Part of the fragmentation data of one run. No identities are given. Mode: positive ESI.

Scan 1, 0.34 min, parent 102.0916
102.0892	60
74.0959	2
60.0814	32
60.0451	100
58.0659	5

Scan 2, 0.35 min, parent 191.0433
191.0433	100
174.0830	2
172.9694	9
150.0008	2
148.1082	7
145.0666	1
144.0815	4
134.9803	16
78.9826	3

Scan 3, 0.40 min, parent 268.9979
268.9976	41
186.9946	94
167.0538	2
104.9925	100

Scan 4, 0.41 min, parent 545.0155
545.0167	87
526.9700	5
466.9646	4
463.1298	15
463.0164	47
433.0045	7
384.9490	7
381.0880	15
381.0129	19
320.9331	7
299.0821	4
299.0085	100
298.0457	6
268.9988	13
217.0797	11
217.0041	4
186.9947	11
135.0025	47

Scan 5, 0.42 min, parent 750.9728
750.9763	100
690.9297	5
669.3033	2
668.9711	23
623.2465	2
586.9705	29
580.2395	3
526.9766	4
515.0060	28
444.9816	2
433.0037	67
422.9634	15
351.0022	13
292.9630	3
269.0257	2
268.9984	82
186.9945	26
104.9920	3

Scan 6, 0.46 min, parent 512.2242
495.2490	47
477.3835	35
440.2017	75
428.9363	44
409.1727	43
392.0828	84
368.1647	30
347.9875	40
345.9659	39
323.1181	100
311.1158	65
286.9431	36
233.0776	34
210.1235	31
179.0527	27
126.0780	54
125.1049	49
100.1136	72

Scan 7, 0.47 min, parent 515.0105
496.8521	17
455.1228	10
454.9400	27
452.8532	10
433.0009	28
432.9457	26
410.1630	26
409.1618	100
394.8784	16
372.9461	15
350.8922	15
345.0582	23
303.0098	11
278.9079	10
268.9964	31
263.0558	15
186.9919	26
129.1010	37

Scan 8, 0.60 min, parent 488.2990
488.3011	100
415.2075	2
119.0845	1
102.1276	27
102.0906	3
74.0972	22

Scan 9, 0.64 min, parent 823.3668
823.3638	25
437.1924	100
409.1617	25

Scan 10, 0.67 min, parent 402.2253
402.2290	11
342.0919	2
283.2644	12
88.1128	100

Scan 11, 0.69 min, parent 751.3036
751.3082	16
437.1931	100
337.1051	10

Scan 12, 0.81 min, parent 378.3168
378.3205	100
361.3343	2
318.0131	1
317.9099	1
300.8905	2
296.9620	4
296.2401	2
286.2746	10
276.9525	2
276.9357	2
275.9771	3
274.9710	4
257.9659	9
256.9633	10
216.9461	2
214.9534	1
206.1436	2
100.1102	3

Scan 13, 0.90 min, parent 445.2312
445.2329	100
427.3044	3
400.9454	7
384.9707	3
362.9573	3
362.9277	6
340.9901	5
204.9414	5
103.1321	6
102.1289	20
59.0619	33

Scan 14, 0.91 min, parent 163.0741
163.0744	85
105.0336	100
102.9684	3
77.0400	45
53.0410	8
51.0258	6

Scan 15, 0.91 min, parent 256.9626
256.9647	100
215.1385	14
196.9148	10
173.1268	48
172.9402	15
163.0782	3
131.0794	11
112.9239	8
98.9741	41
61.0876	12
60.0814	16
58.0763	4
56.9653	7

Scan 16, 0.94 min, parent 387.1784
387.1790	100
328.0917	2
327.1797	7
327.0766	69
326.9628	7
304.9718	13
301.0272	6
281.0985	2
222.9654	9
157.0877	2
128.9523	5
105.0694	74
77.0395	9

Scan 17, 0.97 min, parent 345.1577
328.2024	6
328.0808	57
328.0157	7
303.1786	5
285.1696	10
263.0113	7
262.9805	100
181.0146	9
180.9771	7
173.0903	5
165.0805	80
165.0042	5
164.0782	75
163.0745	78
107.0376	9
106.0371	18
105.0339	24
104.9910	40

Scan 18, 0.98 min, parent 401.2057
401.2094	70
382.9364	3
341.0938	8
296.9543	4
254.9471	2
89.1169	3
88.1115	8
59.0622	100

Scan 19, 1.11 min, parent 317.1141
317.1153	38
299.1610	3
298.8965	5
292.9865	5
281.2623	19
274.9732	44
274.2757	2
256.9639	100
256.2625	7
238.8707	2
214.9531	8
196.9164	8
190.9537	2
136.9211	2
98.9745	10
88.1106	4
88.0727	4

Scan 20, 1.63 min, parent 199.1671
180.9780	16
163.1168	14
159.0009	8
158.0104	18
157.9734	93
157.0992	18
140.0027	36
138.9695	15
126.9683	17
121.1030	7
121.0331	7
116.9474	10
111.1181	32
98.9751	100
98.9610	15
69.0709	30
57.9367	14
55.0572	9

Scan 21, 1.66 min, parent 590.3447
590.3457	100
573.4017	5
503.2401	1
427.3118	2
427.2941	1
426.3290	1
335.2606	2
291.2299	2
88.1123	38

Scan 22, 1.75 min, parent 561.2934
561.2945	100
501.1095	1
59.0621	15

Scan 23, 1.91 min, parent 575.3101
575.3096	100
573.4778	2
533.3415	4
517.2513	1
514.9058	1
474.2701	2
458.2959	4
428.3051	1
411.2983	1
335.1242	1
300.2617	2
297.2856	1
297.2369	2
280.1664	3
279.1556	1
205.0837	1
104.1095	1
59.0633	14

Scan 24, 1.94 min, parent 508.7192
491.2898	100
451.2191	40
448.8823	10
379.1599	9
267.0409	8
184.0743	38
104.1076	5

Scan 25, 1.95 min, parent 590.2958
590.2945	100
532.3362	94
473.2630	54
327.2887	8
146.9821	3
104.1058	5

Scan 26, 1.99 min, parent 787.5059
787.5101	26
534.3455	6
533.3392	57
532.3370	100
474.2659	16
473.2625	31
104.1076	5

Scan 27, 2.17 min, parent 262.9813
262.9816	100
203.1128	6
203.0767	8
203.0345	2
198.9897	2
180.9773	17
162.0050	2
161.0634	4
161.0296	2
143.0551	16
143.0177	2
132.1389	4
128.9546	3
119.0170	3
104.9921	58
101.0092	10
98.9730	3
82.9972	4

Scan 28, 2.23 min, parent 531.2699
531.2726	100
426.9314	1
411.1680	2
397.2241	1
397.2023	4
307.1277	1
307.1158	2
261.1130	1
243.0998	5
217.1268	2
133.0659	8
119.0850	45

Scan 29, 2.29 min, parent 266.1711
266.1722	100
249.2025	5
249.1696	4
248.2098	2
227.1627	3
224.0948	3
222.8767	2
206.0853	6
204.9413	2
192.0685	2
181.0104	3
165.0034	9
150.0256	50
149.0227	54
122.0324	3
121.0302	6
104.9957	2
98.9782	2

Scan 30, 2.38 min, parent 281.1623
281.1659	11
207.0905	11
206.0880	9
205.0839	2
161.0326	3
151.0276	100
150.0256	72
149.0220	53
123.0339	6
122.0303	4
121.0279	6
84.0835	2

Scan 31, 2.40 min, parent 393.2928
393.2960	100
376.3212	2
375.3267	1
333.2871	2
310.9621	2
273.9439	1
151.0300	7
150.0258	2
149.0232	2

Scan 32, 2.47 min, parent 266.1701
266.1718	100
249.1680	2
231.1588	2
224.9579	2
224.1373	1
223.9715	1
206.0877	4
199.0254	1
192.0708	2
183.0145	1
165.0026	6
164.9547	1
150.0255	54
149.0218	44
122.0328	4
121.0265	2
115.0746	1
88.1144	1

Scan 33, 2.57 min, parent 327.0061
327.0079	54
286.1656	6
266.8716	6
251.0445	39
250.9975	68
233.0372	21
229.1023	7
228.0915	18
215.0252	35
174.9913	72
171.0796	8
168.0535	7
153.0707	21
152.0614	32
151.0527	5
128.9546	7
98.9846	100
77.0401	9

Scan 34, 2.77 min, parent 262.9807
262.9793	100
220.1528	3
204.9679	7
203.0751	2
162.0034	7
143.0557	14
128.9518	2
119.0189	2
104.9910	61
101.0090	9
82.9981	6

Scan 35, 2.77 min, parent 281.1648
281.1655	8
207.0915	16
206.0910	2
205.0828	7
161.0347	4
161.0017	3
151.0271	100
150.0254	81
149.0220	45
123.0330	4
122.0306	7
121.0287	8
100.9723	3
95.0392	2

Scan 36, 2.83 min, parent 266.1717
266.1718	100
249.1700	2
206.0897	4
199.0262	1
183.0131	1
165.0039	4
150.0253	53
149.0221	50
122.0304	2
121.0283	4
115.0760	2

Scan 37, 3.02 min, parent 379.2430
379.2447	100
338.9638	1
335.2586	7
318.9368	2
296.9559	2
276.9701	1
275.0208	2
258.9719	2
258.9497	3
256.9958	1
256.9620	3
250.0839	3
232.9618	3
232.0743	3
214.9530	21
196.9453	3
172.9422	2
100.1130	2

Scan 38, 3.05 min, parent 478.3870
478.3840	55
461.2725	7
460.3460	3
460.3112	2
442.7859	2
250.1770	2
167.9915	4
127.0730	2
88.1125	100

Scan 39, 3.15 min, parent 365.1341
365.1356	100
348.3070	11
347.3143	2
330.2950	13
329.2952	4
320.2983	1
282.9826	4
274.2697	1
264.1646	1
256.2629	3
254.2550	1
203.0504	12
185.0405	6
151.0955	1
149.0227	1
95.0859	1
81.0736	2
57.0719	1

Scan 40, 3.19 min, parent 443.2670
443.2656	100
401.2573	2
383.2450	12
345.2298	4
327.2197	31
309.2087	87

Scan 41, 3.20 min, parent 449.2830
449.2793	35
389.2628	22
367.2814	100
366.1123	2
315.2263	9
137.0163	2
104.9912	7

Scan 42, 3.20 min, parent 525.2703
525.2702	31
465.2477	100
391.2116	19
367.2808	4
213.0041	8

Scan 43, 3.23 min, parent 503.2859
503.2878	3
461.2810	2
443.2676	100
443.2013	3
383.2463	10
345.2347	3
327.2207	21
309.2094	55

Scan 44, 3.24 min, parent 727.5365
727.5417	100
719.5515	6
667.5197	30
667.2873	8
667.2391	4
653.5052	17
635.4896	30
563.2293	2
555.3974	1
533.2062	4
443.2606	6
401.2571	27
383.2493	4
383.1422	2
327.2387	2
327.2241	5
309.2102	26
301.1399	4

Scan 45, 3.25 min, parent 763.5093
763.5170	100
727.5421	23
703.2697	1
703.2117	1
690.4604	4
690.4259	2
653.5045	19
635.4916	10
475.2904	1
419.2698	1
419.2222	9
401.2585	10
383.2462	10
365.2343	2
353.2364	1
327.2208	4
309.2106	14
184.0709	2

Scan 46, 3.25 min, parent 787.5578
787.5610	100
727.5394	34
695.5098	11
653.5001	5
635.4905	15
461.2748	4
443.2672	85
443.2032	2
401.2570	7
383.2478	8
327.2202	8
309.2095	19

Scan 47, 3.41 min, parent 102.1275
102.1292	100
74.1055	1
74.0971	2
60.0830	32
60.0468	59
58.0667	5

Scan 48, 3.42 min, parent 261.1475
220.0620	18
200.9661	8
160.0344	35
159.9987	35
159.0391	11
159.0293	4
158.9958	13
156.0648	11
141.0056	23
140.0012	22
128.9505	3
99.9781	32
98.9748	100
89.0575	3
54.9943	2

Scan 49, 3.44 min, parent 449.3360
449.3341	100
59.0620	83

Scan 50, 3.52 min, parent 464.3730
464.3716	100
447.3253	11
447.1189	7
447.0948	7
431.0873	17
429.0826	3
426.2544	3
411.2860	5
404.1418	3
359.0272	4
343.0107	8
341.0125	13
171.1371	27
149.0345	6
74.0973	100

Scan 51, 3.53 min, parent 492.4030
492.4043	38
475.2957	53
475.1974	3
435.2246	2
433.2739	8
433.2585	4
432.2398	8
419.2669	4
419.2353	22
408.8682	3
363.1704	41
307.1077	14
267.0447	3
251.0466	9
248.1555	3
102.1275	100
102.0896	2
86.0964	2

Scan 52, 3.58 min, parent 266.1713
266.1719	100
206.0881	6
205.0845	2
192.0735	2
165.0030	4
150.0258	64
149.0226	58
122.0314	3
121.0291	3
93.0388	1

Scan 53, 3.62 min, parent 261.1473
244.1973	21
220.0915	6
218.1955	9
201.0620	19
200.0565	8
178.0430	11
177.0422	8
160.0335	24
159.0336	23
158.9937	29
141.0051	57
140.0019	13
116.9834	7
99.9803	38
98.9750	100
89.0582	7
71.9520	7
54.9918	10

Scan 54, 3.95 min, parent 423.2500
423.2514	100
406.3596	1
406.3497	2
405.3134	2
365.1015	2
363.1790	3
362.9753	2
362.9365	2
362.8886	1
362.8543	3
360.8723	1
340.9679	3
320.8692	1
314.9344	1
302.9203	1
233.0014	1
214.9877	2
193.0844	1

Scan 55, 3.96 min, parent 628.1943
628.1949	62
593.1564	5
445.1200	26
429.0882	13
389.1122	5
371.1003	100
359.0297	4
355.0692	92
341.0187	14
299.0605	5
297.0812	8
285.0089	7
281.0504	18
266.9977	17
241.0726	5
225.0403	4
223.0626	23
207.0312	4

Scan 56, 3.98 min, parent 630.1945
630.1897	100
613.1640	10
595.1539	15
447.1185	22
431.0905	9
373.0995	78
372.1029	41
371.0989	38
357.0678	55
356.0693	20
355.0707	28
343.0157	10
341.0226	8
299.0698	7
281.0506	15
268.9969	7
267.0005	8
223.0623	23

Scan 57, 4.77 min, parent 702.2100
702.2120	100
685.1866	2
667.1762	13
519.1360	3
445.1188	44
429.0872	44
371.0998	63
359.0269	5
355.0692	66
341.0167	26
315.0919	3
299.0615	3
297.0814	10
285.0083	3
281.0504	17
266.9977	9
223.0623	15
207.0310	3

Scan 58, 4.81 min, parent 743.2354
743.2385	100
59.0618	13

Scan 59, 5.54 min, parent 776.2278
776.2328	100
741.1953	14
519.1399	5
503.1063	15
445.1186	22
429.0889	22
415.0365	3
389.1123	3
371.1014	43
359.0283	4
355.0697	42
341.0174	14
299.0609	5
297.0823	6
285.0097	2
281.0501	16
266.9989	6
223.0627	7

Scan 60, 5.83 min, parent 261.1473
244.2048	7
243.2090	7
201.0599	18
177.0380	17
165.1010	16
160.0366	16
160.0013	16
159.0298	38
141.0039	20
140.9613	36
139.9995	35
99.9763	38
98.9750	100
54.9876	6

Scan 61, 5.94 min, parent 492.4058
492.4052	88
475.2960	56
436.2339	2
432.8797	2
419.2345	32
363.1729	42
307.1087	18
270.2404	6
251.0465	14
102.1276	100

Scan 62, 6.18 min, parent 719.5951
719.5974	100
717.2839	1
701.5853	2
186.0773	6
185.0760	15
184.0729	48
124.9990	1

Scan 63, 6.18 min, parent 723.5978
723.5984	100
664.5243	29
540.5323	14
534.5283	1
516.5145	1
510.5203	2
184.0722	1

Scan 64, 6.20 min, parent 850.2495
850.2521	100
847.5128	1
815.2155	15
739.5729	2
577.1231	2
519.1346	4
503.1061	6
445.1191	18
429.0869	15
371.1002	31
359.0266	2
355.0688	38
341.0168	8
299.0600	2
297.0818	3
281.0501	9
266.9979	4
223.0655	4

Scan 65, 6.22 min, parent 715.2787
463.2158	41
445.2025	89
407.1843	11
184.0748	100

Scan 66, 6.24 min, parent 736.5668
736.5630	100
734.7079	1
734.1977	1
707.5271	3
707.0289	7
697.4606	1
696.4667	3
677.4936	1
670.4491	1
645.0316	1
535.5227	1
534.5242	10
517.5177	1
516.5132	8
469.8083	2
346.0169	1
294.2802	2
184.0710	1

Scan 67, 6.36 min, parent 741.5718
741.5783	100
682.5054	22
681.5024	4
558.5109	12
557.5098	5
556.5046	1
184.0729	4
146.9815	1

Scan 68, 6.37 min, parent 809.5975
809.5985	100
806.9913	1
722.4773	13
721.4742	1
579.5359	4
452.2213	1
195.0033	2
184.0716	1
59.0628	4

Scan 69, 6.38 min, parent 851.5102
851.5099	100
809.5179	1
791.5010	26
790.5042	1
789.4891	2
619.5127	1
580.5303	1
579.5302	5
578.1241	1
430.0865	1
372.1003	1
356.0723	1
355.0689	2
329.2932	1
272.9803	13
254.9701	2
176.9937	1

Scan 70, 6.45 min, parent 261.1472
242.9684	10
220.1003	18
178.0478	8
160.0346	59
159.0390	8
159.0048	15
140.0000	38
116.9874	7
102.9674	3
98.9768	100

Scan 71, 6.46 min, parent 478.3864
478.3893	50
418.3173	5
88.1126	100

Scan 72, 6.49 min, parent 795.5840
795.5823	11
778.5594	14
579.5330	100

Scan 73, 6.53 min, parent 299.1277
299.1259	37
282.2007	4
281.1892	2
257.9729	6
243.2000	3
243.0616	39
239.0515	3
238.9383	7
186.9990	100
161.0979	2
153.0130	10
133.1021	2
130.9377	92
96.9538	6
59.0779	3
59.0617	6
57.0727	3

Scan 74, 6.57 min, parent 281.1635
281.1657	13
207.0911	14
206.0884	5
205.0896	3
151.0278	100
150.0259	94
149.0224	58
123.0365	5
122.0314	4
121.0284	5

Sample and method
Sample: run type: standard; method: QTOF positive mode; material: lipid standards
Title: Metabolomics Workbench ST000685 - GNPS - Lipidomics analysis for human liver cell lines
Accession: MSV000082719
